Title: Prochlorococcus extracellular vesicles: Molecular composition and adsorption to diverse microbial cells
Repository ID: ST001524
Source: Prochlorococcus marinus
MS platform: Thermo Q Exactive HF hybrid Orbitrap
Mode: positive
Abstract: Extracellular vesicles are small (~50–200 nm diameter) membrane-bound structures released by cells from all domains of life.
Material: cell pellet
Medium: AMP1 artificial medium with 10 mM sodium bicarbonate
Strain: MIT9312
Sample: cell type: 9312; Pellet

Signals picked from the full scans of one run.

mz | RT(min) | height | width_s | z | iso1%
126.103 | 13.32 | 1.5e6 | 4 | - | -
117.066 | 13.32 | 1.1e6 | 4 | - | -
113.108 | 13.32 | 8.3e5 | 3 | - | -
133.076 | 13.32 | 7.8e5 | 4 | - | -
115.087 | 13.32 | 7.7e5 | 4 | - | -
182.077 | 13.41 | 9.0e5 | 114 | - | -
239.021 | 13.51 | 8.4e5 | 90 | - | -
125.038 | 13.52 | 1.6e6 | 116 | - | -
141.051 | 13.65 | 1.8e6 | 113 | - | -
139.018 | 13.68 | 2.4e6 | 116 | - | -
119.082 | 13.68 | 9.7e5 | 4 | - | -
124.041 | 13.70 | 1.5e6 | 116 | - | -
364.065 | 13.97 | 1.3e6 | 11 | 1 | 11
250.988 | 13.98 | 2.6e6 | 32 | 1 | 2
273.037 | 13.98 | 9.9e5 | 21 | 1 | 7
246.021 | 14.03 | 2.4e6 | 26 | - | -
244.024 | 14.04 | 1.4e7 | 26 | - | -
465.926 | 14.04 | 8.6e6 | 14 | 1 | 16
391.958 | 14.04 | 7.6e6 | 17 | 1 | 17
317.991 | 14.04 | 6.1e6 | 19 | 1 | 16
276.964 | 14.04 | 4.1e6 | 21 | 1 | 14
580.920 | 14.04 | 3.3e6 | 14 | 1 | 19
695.914 | 14.04 | 3.2e6 | 13 | 1 | 21
260.001 | 14.04 | 1.5e6 | 25 | - | -
350.932 | 14.04 | 1.3e6 | 18 | 1 | 15
810.908 | 14.04 | 1.1e6 | 12 | 1 | 27
248.022 | 14.06 | 8.5e6 | 12 | - | -
133.028 | 14.06 | 7.4e6 | 13 | - | -
593.003 | 14.06 | 4.2e6 | 11 | 1 | 6
478.010 | 14.06 | 3.7e6 | 11 | 1 | 5
822.991 | 14.06 | 1.2e6 | 11 | 1 | 16
230.995 | 14.06 | 1.1e6 | 12 | - | -
333.968 | 14.06 | 8.4e5 | 18 | - | -
250.017 | 14.06 | 7.6e5 | 11 | - | -
363.015 | 14.07 | 4.6e6 | 12 | - | -
707.997 | 14.07 | 2.9e6 | 11 | 1 | 9
94.046 | 14.07 | 1.7e6 | 641 | - | -
114.559 | 14.14 | 9.2e5 | 210 | - | -
202.997 | 14.17 | 2.5e6 | 27 | - | -
278.063 | 14.17 | 1.1e6 | 17 | 1 | 7
225.016 | 14.17 | 9.0e5 | 16 | - | -
261.037 | 14.17 | 8.5e5 | 18 | - | -
245.025 | 14.18 | 1.9e6 | 26 | - | -
265.003 | 14.18 | 9.7e5 | 28 | - | -
119.082 | 14.37 | 7.9e5 | 11 | - | -
87.092 | 16.36 | 9.9e6 | 3 | - | -
83.061 | 16.36 | 4.1e6 | 638 | - | -
103.087 | 16.36 | 2.3e6 | 4 | - | -
126.103 | 16.36 | 2.0e6 | 4 | - | -
111.092 | 16.36 | 1.9e6 | 4 | - | -
130.098 | 16.36 | 1.9e6 | 4 | - | -
102.067 | 16.36 | 1.4e6 | 4 | - | -
117.066 | 16.36 | 1.3e6 | 4 | - | -
115.087 | 16.36 | 9.0e5 | 4 | - | -
144.113 | 16.36 | 7.8e5 | 4 | - | -
189.160 | 16.40 | 8.1e5 | 13 | 1 | 10
123.041 | 16.69 | 1.5e7 | 480 | 1 | 12
87.092 | 16.69 | 1.1e7 | 4 | - | -
101.071 | 16.69 | 4.5e6 | 4 | 1 | 4
126.103 | 16.69 | 3.9e6 | 4 | - | -
130.098 | 16.69 | 3.0e6 | 4 | - | -
103.087 | 16.69 | 2.9e6 | 5 | - | -
111.092 | 16.69 | 2.9e6 | 4 | - | -
117.066 | 16.69 | 2.5e6 | 4 | - | -
102.067 | 16.69 | 2.0e6 | 4 | - | -
140.082 | 16.69 | 1.7e6 | 405 | 1 | 7
115.087 | 16.69 | 1.4e6 | 4 | - | -
116.082 | 16.69 | 1.3e6 | 4 | - | -
113.071 | 16.69 | 1.2e6 | 4 | - | -
144.113 | 16.69 | 1.2e6 | 4 | - | -
127.087 | 16.69 | 1.2e6 | 4 | - | -
131.082 | 16.69 | 1.2e6 | 4 | - | -
142.098 | 16.69 | 1.0e6 | 4 | - | -
99.056 | 16.69 | 1.0e6 | 492 | 1 | 4
182.032 | 16.69 | 9.4e5 | 398 | - | -
114.103 | 16.69 | 9.3e5 | 4 | - | -
145.097 | 16.69 | 8.3e5 | 4 | - | -
154.097 | 16.69 | 7.9e5 | 4 | - | -
128.082 | 16.69 | 7.7e5 | 4 | - | -
126.066 | 16.69 | 7.7e5 | 399 | - | -
129.102 | 16.69 | 7.3e5 | 4 | - | -
613.160 | 16.75 | 8.0e5 | 133 | 1 | 26
119.082 | 16.97 | 1.2e6 | 8 | - | -
237.987 | 17.78 | 7.9e5 | 391 | - | -
181.031 | 17.79 | 2.8e6 | 398 | - | -
183.028 | 17.79 | 7.5e5 | 396 | - | -
122.072 | 18.22 | 1.5e6 | 755 | - | -
86.072 | 18.25 | 1.5e6 | 45 | - | -
313.000 | 18.47 | 8.0e5 | 391 | - | -
199.041 | 18.48 | 2.1e6 | 397 | - | -
239.021 | 18.65 | 1.2e6 | 381 | - | -
88.076 | 18.75 | 7.7e5 | 495 | 1 | 6
119.082 | 18.78 | 1.2e6 | 23 | - | -
175.119 | 18.91 | 3.0e6 | 21 | 1 | 7
225.021 | 19.04 | 7.8e5 | 394 | - | -
164.067 | 19.52 | 3.7e7 | 481 | 1 | 10
141.051 | 19.54 | 2.4e6 | 478 | - | -
119.082 | 19.60 | 1.1e6 | 25 | - | -
180.044 | 19.88 | 2.7e6 | 475 | - | -
192.062 | 19.88 | 1.7e6 | 480 | - | -
